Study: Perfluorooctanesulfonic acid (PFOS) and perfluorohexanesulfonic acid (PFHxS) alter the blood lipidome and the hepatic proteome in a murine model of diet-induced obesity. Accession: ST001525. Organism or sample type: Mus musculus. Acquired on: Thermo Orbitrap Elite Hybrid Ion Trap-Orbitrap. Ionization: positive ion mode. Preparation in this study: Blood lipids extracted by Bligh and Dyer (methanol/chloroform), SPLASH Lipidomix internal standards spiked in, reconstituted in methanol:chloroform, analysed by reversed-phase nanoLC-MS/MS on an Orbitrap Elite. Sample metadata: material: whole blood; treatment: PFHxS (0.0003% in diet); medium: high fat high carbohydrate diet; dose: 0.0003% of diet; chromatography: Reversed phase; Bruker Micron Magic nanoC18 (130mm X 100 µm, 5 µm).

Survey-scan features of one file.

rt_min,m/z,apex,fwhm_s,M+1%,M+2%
49.99,857.203,7.2e4,74,-,-
49.99,707.167,6.2e4,74,52,-
49.99,767.135,5.2e4,36,55,35
49.99,728.142,4.8e4,43,62,30
49.99,523.132,3.6e4,43,-,-
49.99,460.951,3.4e4,115,-,-
49.99,569.384,2.5e4,54,-,-
49.99,914.194,2.4e4,55,-,-
49.99,767.171,2.3e4,51,-,-
49.99,1008.362,1.9e4,43,96,58
49.99,1192.301,1.8e4,52,-,-
50.05,429.089,2.9e7,130,43,29
50.05,433.082,4.0e5,126,-,-
50.05,382.044,7.4e4,85,-,-
50.05,1225.298,7.2e4,66,-,-
50.05,413.057,4.6e4,85,-,-
50.05,841.153,3.9e4,66,71,51
50.05,768.172,2.3e4,28,58,-
50.05,363.022,2.0e4,101,-,-
50.05,547.402,2.0e4,54,-,-
50.05,478.000,2.0e4,122,-,-
50.05,913.192,2.0e4,58,-,-
50.12,359.028,2.5e6,89,19,15
50.12,357.050,1.1e5,53,-,-
50.12,1227.298,7.0e4,62,71,47
50.12,362.024,5.4e4,70,-,-
50.12,369.989,4.3e4,93,-,-
50.12,475.039,2.0e4,62,-,-
50.19,447.118,5.1e6,46,21,5
50.19,452.076,2.7e4,38,32,-
50.26,358.048,2.7e4,62,-,-
50.39,445.120,1.9e7,53,43,-
50.39,467.102,9.0e6,45,42,22
50.39,471.095,9.5e4,42,26,-
50.39,483.076,4.6e4,58,27,27
50.39,645.203,4.2e4,93,48,26
50.39,375.077,2.9e4,126,-,-
50.39,639.627,2.8e4,96,-,-
50.39,563.110,2.4e4,77,-,-
50.39,376.395,2.3e4,42,-,-
50.39,361.032,2.2e4,51,-,-
50.39,1230.296,1.9e4,57,-,-
50.45,610.184,2.5e7,73,59,43
50.45,593.158,5.8e6,73,-,-
50.45,615.139,4.1e6,66,52,29
50.45,462.147,8.7e5,58,23,14
50.45,1003.242,3.8e5,70,91,74
50.45,531.407,1.9e5,104,-,-
50.45,601.178,1.6e5,81,42,-
50.45,536.165,1.5e5,62,30,-
50.45,855.204,1.4e5,78,73,-
50.45,631.112,1.3e5,70,36,35
50.45,1226.299,8.0e4,70,-,-
50.45,1001.285,7.9e4,58,-,-
50.45,1077.261,7.5e4,74,-,-
50.45,624.199,6.9e4,46,59,-
50.45,389.112,6.6e4,58,-,-
50.45,434.082,5.8e4,118,-,-
50.45,541.120,5.4e4,86,-,-
50.45,598.153,5.0e4,62,23,-
50.45,765.154,4.8e4,70,-,-
50.45,1080.261,4.8e4,61,39,-
50.45,906.257,4.6e4,86,81,-
50.45,1148.324,4.4e4,61,62,43
50.45,766.158,4.1e4,54,-,-
50.45,652.193,4.1e4,70,57,-
50.45,1008.239,3.9e4,70,-,-
50.45,1073.307,3.8e4,58,-,-
50.45,858.202,3.7e4,70,-,-
50.45,1146.324,3.5e4,89,98,-
50.45,852.247,3.4e4,61,49,-
50.45,1072.305,3.4e4,66,-,-
50.45,691.136,3.3e4,81,53,41
50.45,603.140,3.0e4,85,44,-
50.45,1220.343,2.5e4,86,-,-
50.45,751.193,2.5e4,61,60,-
50.45,730.159,2.5e4,53,-,-
50.45,443.105,2.4e4,89,38,-
50.45,493.386,2.3e4,89,-,-
50.45,450.118,2.3e4,23,-,-
50.45,647.165,2.1e4,70,-,-
50.45,369.085,2.1e4,82,-,-
50.45,1075.305,2.1e4,73,-,-
50.45,549.058,2.1e4,81,-,-
50.45,709.165,2.0e4,100,67,-
50.45,684.201,2.0e4,93,61,-
50.50,353.344,9.9e4,118,-,-
50.50,760.200,2.0e4,70,-,-
50.63,542.120,2.3e4,78,-,-
50.63,571.167,1.9e4,57,-,-
50.70,503.108,2.0e7,117,49,35
50.70,781.187,1.2e7,53,73,61
50.70,507.101,3.9e5,58,18,5
50.70,521.135,3.8e5,58,26,-
50.70,803.168,8.3e4,43,50,41
50.70,801.159,4.4e4,53,61,-
50.70,538.162,3.0e4,90,-,-
50.70,929.265,2.9e4,39,-,-
50.70,1074.305,2.6e4,81,-,-
50.70,908.256,2.3e4,85,-,-
50.75,741.195,6.8e6,53,73,57
50.75,776.232,5.2e6,49,70,57
50.75,725.163,1.0e6,53,58,38
50.75,998.286,1.5e5,73,89,79
50.75,850.249,4.7e4,61,85,-
50.75,1002.285,3.5e4,58,40,-
50.75,603.176,3.1e4,81,-,-
50.75,1221.343,2.9e4,90,109,-
50.75,835.218,2.3e4,35,43,-
50.75,790.246,2.2e4,49,63,63
50.75,626.196,2.1e4,37,-,-
50.82,797.159,1.1e5,53,68,62
50.82,553.389,7.7e4,89,-,-
50.82,686.182,1.8e4,57,-,-
50.88,763.181,1.9e4,65,-,-
51.08,746.604,1.0e5,51,43,11
51.08,782.567,8.2e4,55,55,-
51.08,762.180,2.7e4,61,-,-
51.08,790.556,2.2e4,51,-,-
51.08,703.574,2.1e4,62,52,-
51.15,758.568,2.8e5,55,41,-
51.15,806.567,2.1e5,55,49,17
51.15,760.584,1.7e5,51,50,11
51.15,786.598,8.4e4,59,49,-
51.15,784.583,4.6e4,55,62,-
51.15,788.614,4.0e4,55,57,-
51.15,753.611,3.9e4,51,40,-
51.15,520.339,3.5e4,44,26,-
51.15,720.589,3.3e4,59,45,-
51.15,812.614,2.9e4,59,55,-
51.15,554.392,2.9e4,85,-,-
51.15,524.370,2.9e4,48,29,-
51.15,810.599,2.8e4,47,57,-
51.15,780.550,2.8e4,55,-,-
51.15,732.553,2.4e4,55,50,-
51.15,622.406,2.3e4,53,-,-
51.15,832.583,2.3e4,55,55,-
51.15,774.600,2.2e4,55,62,-
51.15,774.564,2.0e4,43,-,-
51.15,756.552,2.0e4,59,49,-
51.15,834.598,1.9e4,51,42,-
51.15,834.217,1.8e4,69,-,-
51.34,494.325,2.0e4,56,-,-
51.41,352.340,5.2e5,38,-,-
51.62,399.080,3.4e4,16,56,-
52.38,393.086,3.4e4,22,13,-
52.49,451.164,2.9e5,66,18,2
52.56,473.146,1.2e5,62,15,2
52.74,395.102,8.9e4,78,12,-
52.82,478.329,2.2e4,66,22,-
52.99,369.351,2.0e5,79,28,3
53.03,605.551,2.5e4,77,36,8
53.23,393.086,3.9e4,15,11,-
53.60,776.232,6.5e5,72,74,62
53.60,924.269,2.2e4,78,79,62
